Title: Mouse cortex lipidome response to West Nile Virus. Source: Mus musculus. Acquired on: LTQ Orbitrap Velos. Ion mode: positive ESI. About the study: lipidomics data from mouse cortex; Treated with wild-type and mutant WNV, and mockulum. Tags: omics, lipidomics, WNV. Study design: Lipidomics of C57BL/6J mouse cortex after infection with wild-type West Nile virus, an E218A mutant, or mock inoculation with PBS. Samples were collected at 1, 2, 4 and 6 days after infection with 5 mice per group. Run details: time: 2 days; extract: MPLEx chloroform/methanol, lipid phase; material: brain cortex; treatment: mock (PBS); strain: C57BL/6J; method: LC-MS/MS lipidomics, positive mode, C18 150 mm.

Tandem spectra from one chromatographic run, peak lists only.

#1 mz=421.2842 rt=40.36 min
strong (>30%): 421.287
medium (5-30%): 308.126 309.144 321.136 322.151 350.147
weak (<5%): 155.010 251.118 276.146 277.100 351.206 363.073 403.290

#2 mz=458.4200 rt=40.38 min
strong (>30%): 174.065 325.315
medium (5-30%): 156.095 440.420 441.312
weak (<5%): 326.263 374.224 375.340 442.402

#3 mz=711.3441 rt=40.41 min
strong (>30%): 530.650 613.847 626.405 692.663 694.377
medium (5-30%): 264.237 413.428 528.685 548.436 587.530 612.617 651.787 675.046 701.742

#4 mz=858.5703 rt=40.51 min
strong (>30%): 673.515 771.603
medium (5-30%): 207.895 651.557 672.840 760.577 840.594
weak (<5%): 402.316 509.299 674.325 691.668 773.307 799.703 858.581

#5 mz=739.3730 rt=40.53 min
strong (>30%): 597.682 598.579 720.472 721.360
medium (5-30%): 313.269 498.471 562.580 609.208 614.537 617.718 640.822 658.562 683.254 708.549

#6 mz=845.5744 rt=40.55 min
strong (>30%): 184.073 219.174
medium (5-30%): 185.076 217.158 346.175 533.047 662.479 666.425 794.832
weak (<5%): 108.992 125.104 143.894 181.191 247.910

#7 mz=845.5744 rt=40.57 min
strong (>30%): 219.057 564.285 632.283 827.500
medium (5-30%): 217.239 346.221 505.420 506.217 576.261 688.507 722.567 782.631 786.552 802.400

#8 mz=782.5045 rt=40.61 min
strong (>30%): 219.174 260.164 346.175
medium (5-30%): 184.073 303.170
weak (<5%): 641.512

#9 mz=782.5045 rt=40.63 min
strong (>30%): 260.072 346.148 564.297
medium (5-30%): 219.137 303.101 641.502 723.539 764.544
weak (<5%): 184.030 597.580

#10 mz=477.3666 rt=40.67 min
strong (>30%): 459.433 460.377 461.329
medium (5-30%): 203.116 210.185 250.281 385.072 404.457 405.404 423.509 433.333 435.368 443.028 458.388

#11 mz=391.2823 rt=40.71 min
strong (>30%): 149.010 195.230 237.983 239.110 279.240 285.105 294.309 373.430 374.235 387.159
medium (5-30%): 123.034 243.049 271.083 334.082

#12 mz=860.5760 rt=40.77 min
strong (>30%): 675.529 762.549 773.542
medium (5-30%): 207.914 653.613 673.633 674.871 719.600 810.842 815.925 816.826 817.901 824.630 842.596

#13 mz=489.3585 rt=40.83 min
strong (>30%): 350.334 471.376 472.364
medium (5-30%): 208.060 388.281 406.309 473.352
weak (<5%): 205.999 294.302 351.343 407.294 436.397

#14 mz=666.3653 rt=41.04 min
strong (>30%): 621.343
weak (<5%): 297.198 310.259 311.150 342.202 464.834 503.542 580.982 605.233 606.205 608.544 610.540 622.165 648.630

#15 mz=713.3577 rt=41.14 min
strong (>30%): 355.122 362.294 531.541 589.499 615.348 670.443 694.563 695.837
medium (5-30%): 368.416 576.518 611.472 627.951 649.040 650.107

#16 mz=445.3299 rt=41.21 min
strong (>30%): 139.115 362.269 428.365 429.310
medium (5-30%): 141.092 205.976 207.041 287.146 289.215 306.231 307.227
weak (<5%): 305.244 371.218 385.230

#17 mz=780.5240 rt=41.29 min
strong (>30%): 639.481 762.494
medium (5-30%): 339.308 682.685 693.471 719.494 737.442 763.490
weak (<5%): 184.051 496.445 608.518 675.612 721.602 722.736

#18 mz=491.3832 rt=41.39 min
strong (>30%): 350.340 408.283 473.347 474.330
medium (5-30%): 170.095 181.058 184.112 193.059 208.069 210.085 222.085 282.277 352.346 390.271

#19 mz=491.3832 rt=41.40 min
strong (>30%): 350.299 446.342 473.369 474.363
medium (5-30%): 390.346 408.380 445.174
weak (<5%): 180.990 208.051 210.124 222.088 403.102 406.704

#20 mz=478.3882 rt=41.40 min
strong (>30%): 149.023 174.149
medium (5-30%): 102.015 115.074 189.075 308.283 383.763 439.068

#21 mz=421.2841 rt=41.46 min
strong (>30%): 421.289
medium (5-30%): 308.169 309.127 321.140 322.224 350.153 403.308
weak (<5%): 155.012 275.957 289.123 310.286 351.206 363.251 404.283

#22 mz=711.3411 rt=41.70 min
strong (>30%): 191.170 264.214 501.369 612.703 656.222 693.550 694.392
medium (5-30%): 310.261 327.385 328.047 458.349 569.402 613.500 652.688

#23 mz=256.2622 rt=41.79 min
strong (>30%): 220.260 238.238 239.126
medium (5-30%): 74.029 88.062 102.064 115.929 144.041 156.178 196.077 200.173 214.178 221.221
weak (<5%): 160.139

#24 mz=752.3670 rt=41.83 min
strong (>30%): 568.599 610.952 611.578 653.662 733.542
medium (5-30%): 305.143 390.325 486.799 496.316 637.307 667.434 692.666 722.008 734.620

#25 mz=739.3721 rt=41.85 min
strong (>30%): 208.014 364.219 375.287 409.401 498.495 615.613 619.033 658.506 679.059 694.580 695.614 707.581 720.539 721.400

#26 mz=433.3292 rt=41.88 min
strong (>30%): 127.055 141.086 275.042 289.116 320.884
medium (5-30%): 85.057 148.980 293.149 307.186 322.912
weak (<5%): 210.934 318.955 415.419 416.280

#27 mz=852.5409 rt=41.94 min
strong (>30%): 183.953 667.552 765.426
medium (5-30%): 649.589 665.599 666.622 747.579 834.502
weak (<5%): 668.530 698.601 711.364 754.671 793.583 835.584

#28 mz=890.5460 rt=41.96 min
strong (>30%): 651.598
medium (5-30%): 341.269 485.213 513.326 792.669 803.673 872.514
weak (<5%): 562.399 580.478 705.641 749.431

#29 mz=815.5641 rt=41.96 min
strong (>30%): 184.073 198.973 465.233 487.219 509.202
medium (5-30%): 124.937 142.948 185.074 360.424 402.663 545.238 563.248 674.516 717.481

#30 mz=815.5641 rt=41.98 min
strong (>30%): 485.204 535.379 607.654 629.109 691.562 717.435 756.425 772.551 797.590
medium (5-30%): 184.049 487.397 533.277 678.769 728.497

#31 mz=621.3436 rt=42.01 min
strong (>30%): 415.178 621.341
medium (5-30%): 224.969 229.135 238.987 337.236 565.280
weak (<5%): 161.013 172.969 227.157 281.100 295.181 351.215 433.209

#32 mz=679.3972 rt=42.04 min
strong (>30%): 621.345
medium (5-30%): 184.072 340.005 415.177
weak (<5%): 135.835 157.180 163.127 219.277 262.942 352.405 427.097 440.807 565.161

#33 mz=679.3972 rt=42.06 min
strong (>30%): 493.856 506.392 539.239 552.360 553.478 621.451 627.231 648.779 652.095 661.414 662.609
medium (5-30%): 564.461 607.364 633.616

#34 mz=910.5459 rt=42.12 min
strong (>30%): 725.632
medium (5-30%): 650.515 723.681 724.676 823.462 825.628 865.574
weak (<5%): 812.643 851.030 892.544

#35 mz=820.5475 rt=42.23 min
strong (>30%): 183.998
medium (5-30%): 459.127 460.354 481.306 482.289 496.366 761.490 802.605
weak (<5%): 478.326 564.453 582.375 635.519 637.601 733.522

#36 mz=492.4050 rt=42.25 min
strong (>30%): 448.345
medium (5-30%): 447.492 475.313
weak (<5%): 403.301 421.464 435.359 437.280

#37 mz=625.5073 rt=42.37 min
strong (>30%): 313.214 314.274 315.275 368.262
medium (5-30%): 131.020 147.021 171.048 183.036 185.139 187.055 225.144 339.364 341.391 369.266

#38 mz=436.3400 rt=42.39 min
strong (>30%): 391.223
medium (5-30%): 322.937 323.925 324.925 418.424
weak (<5%): 211.002 212.895 244.228 400.270 419.409

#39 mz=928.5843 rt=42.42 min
strong (>30%): 286.989
medium (5-30%): 287.993 623.501
weak (<5%): 95.085 131.085 268.979 305.000 313.273 766.442

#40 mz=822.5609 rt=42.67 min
strong (>30%): 804.544
medium (5-30%): 183.979 341.351 496.400 681.456
weak (<5%): 604.422 663.567 779.571 805.295

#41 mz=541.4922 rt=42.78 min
strong (>30%): 523.304 524.330
medium (5-30%): 201.129 282.986 295.259 311.319 353.343 368.406 438.294 460.407 478.501 481.290 483.472 496.383

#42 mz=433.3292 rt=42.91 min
strong (>30%): 98.984 149.023
medium (5-30%): 208.953 210.950 350.241 416.289
weak (<5%): 208.070 212.946 320.919 322.914 415.400

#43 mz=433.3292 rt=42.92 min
strong (>30%): 320.913 322.984
medium (5-30%): 127.133 141.170 148.945 208.973 210.889 275.097 289.126 293.137 318.886 416.409
weak (<5%): 350.264 415.348

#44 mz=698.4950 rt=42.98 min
strong (>30%): 242.214 416.184 638.683 639.546 651.691 681.649
medium (5-30%): 167.011 188.014 257.103 359.379 388.941 454.905 525.842 600.609

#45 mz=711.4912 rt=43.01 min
strong (>30%): 262.252 263.256 264.258
medium (5-30%): 119.085 250.252 251.256 280.263 281.267
weak (<5%): 252.258 265.272 282.267 530.522 532.538 548.529

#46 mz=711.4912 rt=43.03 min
strong (>30%): 262.252 263.291 264.280 529.627 530.550 531.612 548.598
medium (5-30%): 265.246 528.487 532.607 547.613 549.624 575.650 613.972

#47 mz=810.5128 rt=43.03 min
strong (>30%): 184.073
medium (5-30%): 185.076 207.997 625.507
weak (<5%): 91.054 93.069 117.069 119.085 131.085 162.075 186.077 313.273 314.275 315.278

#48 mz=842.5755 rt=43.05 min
strong (>30%): 184.073
medium (5-30%): 218.018 509.201 510.206
weak (<5%): 513.231 514.236

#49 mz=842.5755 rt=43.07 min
strong (>30%): 622.378 662.414 806.786 824.608
medium (5-30%): 184.061 218.063 506.335 510.254 524.564 636.464 648.544 657.716 713.992 779.672

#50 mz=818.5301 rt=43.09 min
strong (>30%): 623.618 818.520
medium (5-30%): 462.355 508.540 682.300 711.393 725.785 800.685
weak (<5%): 266.097 431.157 490.344 733.093

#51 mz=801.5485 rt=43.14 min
strong (>30%): 219.148 301.166 616.553 660.418
medium (5-30%): 184.044 203.018 313.263 488.392 560.267 663.265 758.487 783.641 784.684

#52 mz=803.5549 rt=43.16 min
strong (>30%): 219.073 220.048 786.455
medium (5-30%): 221.060 561.209 618.489 729.808 730.544 760.467 785.620
weak (<5%): 183.986 203.120 204.067 506.243

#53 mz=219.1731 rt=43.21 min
strong (>30%): 203.123
medium (5-30%): 89.087 183.178 187.104 201.105 203.941
weak (<5%): 120.138

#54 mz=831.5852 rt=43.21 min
strong (>30%): 207.997 646.487
medium (5-30%): 120.966 209.001 219.173 220.177 624.505 672.503
weak (<5%): 95.085 110.021 164.008 184.073 221.179 283.018

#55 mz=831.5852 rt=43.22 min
strong (>30%): 646.475 744.482
medium (5-30%): 207.963 624.594 645.634 733.617 743.456 813.611
weak (<5%): 209.050 219.191 571.456 647.467 664.572 690.428

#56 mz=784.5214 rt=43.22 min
strong (>30%): 184.073 219.173 686.425
medium (5-30%): 163.111 203.142 220.177 260.162 261.166 347.179 437.338
weak (<5%): 332.157 338.758 346.182 373.162

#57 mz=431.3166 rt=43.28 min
strong (>30%): 348.268 414.362
medium (5-30%): 170.162 191.124 206.161 292.293 318.961 342.204 343.074 375.317 415.277 422.266
weak (<5%): 302.207 344.229

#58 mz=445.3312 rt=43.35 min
strong (>30%): 362.386 428.349
medium (5-30%): 206.115
weak (<5%): 83.118 170.173

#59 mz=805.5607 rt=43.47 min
strong (>30%): 152.006 370.172 588.339
medium (5-30%): 219.174 241.156
weak (<5%): 184.073 654.233 761.284

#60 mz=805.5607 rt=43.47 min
strong (>30%): 370.153 588.323
medium (5-30%): 241.177

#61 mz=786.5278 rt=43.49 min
strong (>30%): 184.072
medium (5-30%): 386.352 414.155 438.534 454.366 458.365 624.526 645.624 646.598 717.510 718.498 742.744 758.642 768.852

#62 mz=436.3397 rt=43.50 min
strong (>30%): 98.984 154.122 171.148
medium (5-30%): 149.023 155.125 172.152 210.948 212.947 251.046
weak (<5%): 95.085 109.100 352.106 368.786 411.313

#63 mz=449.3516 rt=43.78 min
strong (>30%): 99.113 141.087 142.165 289.274 291.151 308.217 431.414
medium (5-30%): 302.981 307.210 309.228 333.210 375.439 393.006 433.183

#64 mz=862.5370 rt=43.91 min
strong (>30%): 599.376 600.715 602.455 764.546
medium (5-30%): 276.209 288.278 588.226 595.141 600.058 601.487 606.409 644.444 658.391 844.483

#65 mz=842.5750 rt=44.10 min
strong (>30%): 622.490 625.605 824.639
medium (5-30%): 313.182 517.545 530.519 577.552 623.606 624.664 657.789 662.473 697.909 766.868 810.419

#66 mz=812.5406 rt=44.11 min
strong (>30%): 184.073 714.443
medium (5-30%): 185.077 207.997 671.489
weak (<5%): 91.054 97.994 131.008 216.939 279.224 338.686 359.368 574.731 728.964

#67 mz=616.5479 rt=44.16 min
strong (>30%): 264.247 553.531
medium (5-30%): 335.317 476.392 484.473 562.774 571.552 598.604 599.600
weak (<5%): 260.251 265.057 352.355 370.335 581.241

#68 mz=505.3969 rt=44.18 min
strong (>30%): 487.422 488.467 496.843
medium (5-30%): 121.118 234.998 319.060 353.225 361.417 397.009 414.364 442.347 447.172 460.301 469.504

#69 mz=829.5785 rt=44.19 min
strong (>30%): 184.073 219.173
medium (5-30%): 185.076
weak (<5%): 106.885 215.756 235.021 319.390 437.027 569.715 575.851 644.162 694.235 765.148 771.618

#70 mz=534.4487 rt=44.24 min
strong (>30%): 296.202 375.241 432.266 489.479 516.600 517.466
medium (5-30%): 123.146 199.019 205.040 211.098 238.975 295.067 384.276 462.548

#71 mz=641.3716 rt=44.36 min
strong (>30%): 301.282 341.249 575.509
medium (5-30%): 185.176 283.160 311.031 338.972 365.227 375.441 439.449 536.594 585.383 596.719 624.497

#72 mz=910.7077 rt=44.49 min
strong (>30%): 648.585 649.612 650.594 725.525
medium (5-30%): 283.025 284.135 284.902 628.537 647.603 668.636 723.678 726.652 812.653 892.773

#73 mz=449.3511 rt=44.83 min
strong (>30%): 141.059 142.077 289.075 290.166 291.100 309.128
medium (5-30%): 100.123 143.188 148.989 149.991 308.209 312.991 431.403 432.418

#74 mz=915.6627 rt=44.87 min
strong (>30%): 265.885 469.376 673.636 771.460 898.039
medium (5-30%): 270.857 585.159 651.640 696.619 772.090 818.403 883.730 896.649 898.642

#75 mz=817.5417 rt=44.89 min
strong (>30%): 219.078 576.268 632.372 688.344 744.505
medium (5-30%): 526.287 600.486 743.206
weak (<5%): 203.154 295.782 464.198 577.015 719.783 800.628

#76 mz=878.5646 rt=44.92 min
strong (>30%): 184.062
medium (5-30%): 365.387 542.588 550.714 695.615 723.945 791.741 822.712 862.716
weak (<5%): 345.012 540.969 629.271 726.217

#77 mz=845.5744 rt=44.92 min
strong (>30%): 219.174
medium (5-30%): 107.049 163.111 179.106 184.073 470.228 482.225 576.269 845.569
weak (<5%): 279.763 364.183 385.723 621.383 796.414

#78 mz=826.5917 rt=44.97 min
strong (>30%): 808.661
medium (5-30%): 268.262 604.500 728.486 766.502
weak (<5%): 184.080 393.799 729.638

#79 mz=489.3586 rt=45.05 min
strong (>30%): 471.331 472.329
medium (5-30%): 208.073 350.393 388.439 406.360 473.253
weak (<5%): 191.059 206.048 220.067 294.366 351.388 401.072 436.447

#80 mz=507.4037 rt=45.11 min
strong (>30%): 132.297 409.243 435.442
medium (5-30%): 160.426 428.093

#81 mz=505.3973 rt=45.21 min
strong (>30%): 460.432 487.396
medium (5-30%): 222.281 261.259 445.348 459.378 470.427 473.301 488.369 496.956
weak (<5%): 327.263 353.344

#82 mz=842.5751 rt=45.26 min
strong (>30%): 718.579
medium (5-30%): 514.233 671.832 717.452 744.921 824.735
weak (<5%): 220.934 260.201 530.481 725.845 786.467 828.742

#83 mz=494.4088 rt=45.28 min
strong (>30%): 439.339
weak (<5%): 212.118 352.418 410.362 439.971 449.707

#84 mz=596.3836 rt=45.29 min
strong (>30%): 439.202 495.264
medium (5-30%): 383.139 551.327

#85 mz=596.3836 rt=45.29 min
strong (>30%): 551.321
medium (5-30%): 170.222 416.483 577.443
weak (<5%): 478.187 578.747

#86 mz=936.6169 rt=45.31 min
strong (>30%): 876.148 878.667 918.550 919.456
medium (5-30%): 304.146 575.727 751.554 776.615 788.698 849.536 877.484 891.691 900.556 904.624

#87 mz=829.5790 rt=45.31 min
strong (>30%): 184.073 219.173
medium (5-30%): 178.971 185.076 439.195 651.524 673.513
weak (<5%): 98.998 200.094 202.914 445.546 626.895 671.185 760.216

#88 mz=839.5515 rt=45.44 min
strong (>30%): 653.542 654.570 741.716 807.865 822.205
medium (5-30%): 410.447 465.290 607.560 627.643 663.662 698.682 792.635 796.706 805.568

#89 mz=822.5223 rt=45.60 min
strong (>30%): 623.480
medium (5-30%): 269.277 367.327 650.597 681.543 721.609 777.258 790.804 804.511
weak (<5%): 184.026 313.168 484.356 576.553 624.219

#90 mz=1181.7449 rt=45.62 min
strong (>30%): 303.107 381.266 890.829 897.734 1040.888 1074.585 1122.778 1124.158 1163.786
medium (5-30%): 435.413 527.833 709.857 1010.267 1141.658

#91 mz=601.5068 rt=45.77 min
strong (>30%): 313.218 314.191 315.200 601.507
medium (5-30%): 269.173 270.212 271.200
weak (<5%): 158.041 203.095 204.146 265.221 344.279 345.356 583.323
